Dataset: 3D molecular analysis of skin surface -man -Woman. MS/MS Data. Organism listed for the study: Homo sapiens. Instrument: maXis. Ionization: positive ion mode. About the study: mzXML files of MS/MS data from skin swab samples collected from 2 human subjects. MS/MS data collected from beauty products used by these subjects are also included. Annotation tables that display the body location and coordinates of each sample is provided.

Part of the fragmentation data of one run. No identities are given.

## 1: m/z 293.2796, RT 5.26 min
BEGIN PEAKS
* 129.8694:6
* 141.0877:14
* 142.1247:46
* 160.1314:100
* 161.0472:56
* 161.1342:53
* 176.1337:25
* 236.0840:36
* 247.0431:46
* 249.0801:30
* 266.9368:34
* 270.0471:39
* 273.2051:47
* 284.1458:48
* 291.1208:47
* 291.2159:13
END PEAKS

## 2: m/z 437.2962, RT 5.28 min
BEGIN PEAKS
* 137.1335:58
* 205.0032:68
* 246.0122:77
* 346.9203:83
* 350.6512:91
* 365.0400:74
* 373.4514:70
* 400.1037:89
* 408.7346:62
* 411.7047:81
* 412.4640:68
* 414.9165:87
* 416.2429:81
* 420.3123:77
* 428.9471:66
* 431.7787:60
* 435.2670:74
* 437.2900:100
END PEAKS

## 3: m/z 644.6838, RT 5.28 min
BEGIN PEAKS
* 215.8345:100
* 246.0715:73
* 309.2171:73
* 393.3703:84
* 394.3101:78
* 395.0374:75
* 407.0950:82
* 437.1881:85
* 442.9261:76
* 454.2071:75
* 471.9413:89
* 497.7755:87
* 571.2378:93
* 572.8225:80
* 601.8251:85
* 625.3168:82
* 628.8666:76
* 636.4838:76
END PEAKS

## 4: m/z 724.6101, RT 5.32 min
BEGIN PEAKS
* 102.0849:11
* 289.0842:9
* 310.2502:14
* 334.9183:15
* 352.2551:13
* 370.3165:11
* 375.1760:9
* 377.2021:14
* 437.1927:100
* 437.2618:12
* 437.2963:9
* 438.1961:74
* 439.2080:13
* 447.0983:10
* 499.1837:9
* 658.6351:10
* 687.1033:12
* 690.4819:13
END PEAKS

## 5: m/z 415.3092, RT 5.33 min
BEGIN PEAKS
* 100.8902:22
* 119.0864:100
* 134.9959:26
* 175.0737:33
* 197.9401:24
* 256.1130:26
* 281.1420:25
* 289.1779:27
* 355.0990:24
* 372.2373:23
* 373.2569:28
* 375.3340:24
* 380.1176:34
* 384.1471:25
* 395.9752:24
* 397.7352:24
* 399.2803:22
* 399.9843:59
END PEAKS

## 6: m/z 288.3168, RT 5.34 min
BEGIN PEAKS
* 99.0441:64
* 195.0700:85
* 203.0507:62
* 206.9880:58
* 227.1004:100
* 227.2024:64
* 230.0183:83
* 250.2308:92
* 266.9996:87
* 269.1880:87
* 270.2727:70
* 286.2831:45
END PEAKS

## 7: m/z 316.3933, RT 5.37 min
BEGIN PEAKS
* 93.0698:100
* 103.9286:58
* 129.8967:62
* 137.1359:62
* 147.9861:96
* 175.1160:78
* 188.9222:80
* 197.0426:65
* 246.9213:73
* 247.1215:64
* 251.1445:91
* 262.8405:80
* 263.9805:78
* 271.1570:80
* 277.0105:78
* 278.2205:62
* 296.2323:60
* 314.3220:62
END PEAKS

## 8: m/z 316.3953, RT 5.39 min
BEGIN PEAKS
* 106.0898:56
* 110.9019:50
* 221.2289:81
* 229.7378:91
* 233.0095:81
* 245.2265:28
* 247.0151:100
* 255.7629:59
* 270.0506:93
* 277.2025:74
* 281.2021:76
* 282.0736:52
* 289.1688:61
* 316.3925:26
END PEAKS

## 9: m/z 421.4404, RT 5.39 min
BEGIN PEAKS
* 210.0076:33
* 216.2323:18
* 228.2053:23
* 243.1495:21
* 304.9112:18
* 313.1800:29
* 318.2775:100
* 326.9589:20
* 330.9684:21
* 334.9731:23
* 344.8223:28
* 353.2343:22
* 360.9988:21
* 363.1488:28
* 398.9981:18
* 403.8417:31
* 419.2382:54
* 419.2679:31
END PEAKS

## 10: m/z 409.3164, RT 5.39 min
BEGIN PEAKS
* 133.0679:45
* 136.0104:82
* 143.1086:91
* 213.2233:38
* 227.0525:55
* 275.9021:75
* 294.2118:68
* 316.8847:21
* 322.1056:86
* 326.2469:80
* 346.9315:23
* 353.7880:39
* 389.6813:57
* 390.8488:45
* 393.3743:38
* 407.1954:79
* 407.2411:100
* 407.7136:23
END PEAKS

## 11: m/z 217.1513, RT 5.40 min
BEGIN PEAKS
* 143.8904:75
* 174.9843:67
* 177.0195:21
* 179.0025:100
* 180.0369:90
* 192.9997:94
END PEAKS

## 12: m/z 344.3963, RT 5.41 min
BEGIN PEAKS
* 165.1611:56
* 215.9279:59
* 226.2106:39
* 236.9315:32
* 242.2504:32
* 251.9774:45
* 252.1388:67
* 253.0050:42
* 266.2090:32
* 278.2871:39
* 308.2962:100
* 309.2928:34
* 309.3359:33
* 310.2850:57
* 326.3036:39
* 327.3008:37
* 342.2037:33
* 342.2662:38
END PEAKS

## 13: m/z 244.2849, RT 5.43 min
BEGIN PEAKS
* 95.0842:51
* 111.1198:68
* 115.0403:64
* 125.0978:76
* 126.0141:66
* 132.9966:60
* 134.9542:53
* 147.9666:54
* 158.0163:60
* 183.1744:47
* 194.9754:51
* 225.0778:52
* 225.1435:65
* 225.1853:58
* 226.2119:95
* 227.2002:100
* 228.2023:49
* 242.1636:52
END PEAKS

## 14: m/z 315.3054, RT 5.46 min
BEGIN PEAKS
* 106.0857:69
* 107.0902:66
* 167.0666:84
* 209.1261:89
* 211.0960:54
* 222.1235:56
* 257.1713:61
* 262.3116:75
* 273.8896:66
* 274.0247:62
* 279.2336:64
* 284.0754:67
* 295.1681:59
* 295.2233:100
* 296.1055:90
* 298.9575:79
* 300.2594:56
* 313.1927:87
END PEAKS

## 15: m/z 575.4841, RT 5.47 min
BEGIN PEAKS
* 108.0539:38
* 231.1362:34
* 245.1406:33
* 291.1141:29
* 367.2405:26
* 371.2283:27
* 385.2288:31
* 387.2576:46
* 389.1354:28
* 397.1560:27
* 446.9468:41
* 481.0884:36
* 483.9775:34
* 521.3453:31
* 555.3111:28
* 557.3333:100
* 572.3226:30
* 573.3311:61
END PEAKS

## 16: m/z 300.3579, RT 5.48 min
BEGIN PEAKS
* 103.0785:18
* 193.1906:13
* 197.0120:20
* 211.2147:15
* 212.2077:10
* 215.2008:11
* 217.1462:20
* 229.0388:7
* 239.1545:11
* 252.2653:9
* 257.2478:13
* 264.2726:17
* 265.2688:13
* 275.2714:20
* 282.2783:100
* 283.2794:23
* 284.0422:13
* 285.2742:11
END PEAKS

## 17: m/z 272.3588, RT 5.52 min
BEGIN PEAKS
* 133.9645:55
* 183.9801:69
* 233.1096:41
* 240.1337:50
* 246.9775:81
* 257.2518:70
* 257.9472:44
* 270.3154:100
END PEAKS

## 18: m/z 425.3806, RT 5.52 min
BEGIN PEAKS
* 105.0329:93
* 179.0025:63
* 229.0837:100
* 256.0461:57
* 262.1118:85
* 288.9265:83
* 314.9959:78
* 333.0638:61
* 334.0704:91
* 337.1140:74
* 365.1273:50
* 381.1423:78
* 389.3081:83
* 395.1323:76
* 423.1375:89
* 423.1807:61
* 423.2216:68
* 423.2503:65
END PEAKS

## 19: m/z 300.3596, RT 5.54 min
BEGIN PEAKS
* 104.0767:28
* 140.1463:19
* 146.9061:18
* 179.1756:15
* 209.0571:17
* 213.2436:21
* 239.1881:28
* 245.2233:17
* 247.2183:19
* 252.2687:18
* 257.2396:27
* 264.7341:17
* 265.2459:16
* 266.0015:29
* 277.7162:18
* 282.2768:100
* 283.0468:20
* 283.2838:24
END PEAKS

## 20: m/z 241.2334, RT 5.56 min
BEGIN PEAKS
* 123.0435:16
* 135.1232:68
* 141.9850:56
* 165.9883:51
* 181.0610:84
* 190.9982:46
* 195.0451:79
* 199.9778:48
* 201.1218:63
* 205.1145:56
* 207.1055:30
* 209.1032:63
* 221.1195:100
* 239.1267:65
* 239.1543:51
END PEAKS

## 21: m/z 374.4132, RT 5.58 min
BEGIN PEAKS
* 101.9904:13
* 109.0968:12
* 163.9615:10
* 211.1133:10
* 221.0779:9
* 249.1461:9
* 255.2309:100
* 256.2359:25
* 275.1556:12
* 288.2626:9
* 312.1245:9
* 313.1236:12
* 332.0043:13
* 333.1473:12
* 342.1670:13
* 365.9300:10
* 372.2569:10
* 372.3371:9
END PEAKS

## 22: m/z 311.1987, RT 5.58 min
BEGIN PEAKS
* 75.9996:17
* 93.9644:27
* 130.9009:15
* 141.0661:13
* 142.9369:100
* 144.9328:18
* 149.0554:15
* 169.8453:21
* 185.0450:11
* 211.1625:13
* 233.7845:17
* 241.1801:12
* 261.3071:12
* 271.2616:17
* 275.2711:21
* 296.2527:20
* 309.1296:16
* 309.1646:13
END PEAKS

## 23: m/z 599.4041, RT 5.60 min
BEGIN PEAKS
* 125.1023:25
* 133.0816:31
* 181.9695:36
* 227.1303:29
* 230.0875:24
* 245.8716:23
* 305.1959:22
* 311.1255:100
* 311.2110:25
* 312.1296:24
* 313.1227:26
* 334.1139:31
* 385.2045:24
* 431.0717:23
* 483.1197:22
* 552.2332:22
* 597.3077:40
* 597.3618:27
END PEAKS

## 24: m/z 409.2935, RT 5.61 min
BEGIN PEAKS
* 122.0917:49
* 143.0108:54
* 149.0991:100
* 201.9322:71
* 276.9572:62
* 341.2289:34
* 343.0802:38
* 345.0880:60
* 347.2797:63
* 350.1366:75
* 364.1418:66
* 369.1876:57
* 386.4590:26
* 390.4316:31
* 393.2596:41
* 393.3148:56
* 407.2107:63
* 407.2357:69
END PEAKS

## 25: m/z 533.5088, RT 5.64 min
BEGIN PEAKS
* 108.0890:56
* 205.1113:61
* 208.9735:76
* 226.9593:61
* 227.0612:50
* 253.0808:56
* 309.9836:50
* 329.9696:62
* 383.0984:90
* 428.9549:65
* 455.0170:60
* 479.1610:76
* 483.6795:60
* 488.1049:50
* 518.2148:53
* 520.0056:61
* 525.7246:67
* 531.3231:100
END PEAKS

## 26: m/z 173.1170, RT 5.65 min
BEGIN PEAKS
* 90.9019:49
* 100.0844:86
* 100.1341:19
* 104.0604:79
* 113.9631:51
* 130.0032:75
* 131.0830:82
* 132.0103:100
* 134.0797:65
* 154.0942:91
* 158.0064:21
* 171.1365:75
END PEAKS

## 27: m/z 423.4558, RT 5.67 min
BEGIN PEAKS
* 141.0547:8
* 154.0943:10
* 221.1905:8
* 225.1288:8
* 261.2205:9
* 277.1562:11
* 281.1488:8
* 284.9919:8
* 290.9989:9
* 320.2917:100
* 321.2982:19
* 321.9093:8
* 322.2967:7
* 337.2202:8
* 341.1889:9
* 374.1786:8
* 393.2127:10
* 394.8320:7
END PEAKS

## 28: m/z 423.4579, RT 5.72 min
BEGIN PEAKS
* 119.0832:34
* 205.0232:36
* 207.0625:29
* 215.1715:41
* 237.1737:36
* 244.0563:29
* 247.9009:38
* 310.9130:37
* 320.2957:100
* 336.2853:32
* 338.1232:37
* 342.9110:30
* 381.3755:39
* 388.3196:31
* 393.0113:31
* 398.3347:33
* 416.7262:47
* 421.2878:38
END PEAKS

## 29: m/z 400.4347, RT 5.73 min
BEGIN PEAKS
* 98.9827:45
* 135.0006:47
* 219.1444:36
* 227.1664:36
* 234.1468:34
* 235.0946:32
* 270.8490:35
* 276.0740:33
* 281.2469:100
* 282.2508:73
* 308.9968:33
* 327.9563:35
* 333.7469:41
* 339.9220:46
* 343.1386:43
* 369.1458:34
* 385.2243:36
* 398.1560:36
END PEAKS

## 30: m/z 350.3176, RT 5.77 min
BEGIN PEAKS
* 107.0840:24
* 129.1064:18
* 140.0377:100
* 150.9684:15
* 167.8854:24
* 203.0252:20
* 258.9388:13
* 268.2616:16
* 299.0848:15
* 308.0042:12
* 308.9162:20
* 311.8152:13
* 324.1370:15
* 329.0741:18
* 331.2216:3
* 332.1130:19
* 348.2149:12
END PEAKS
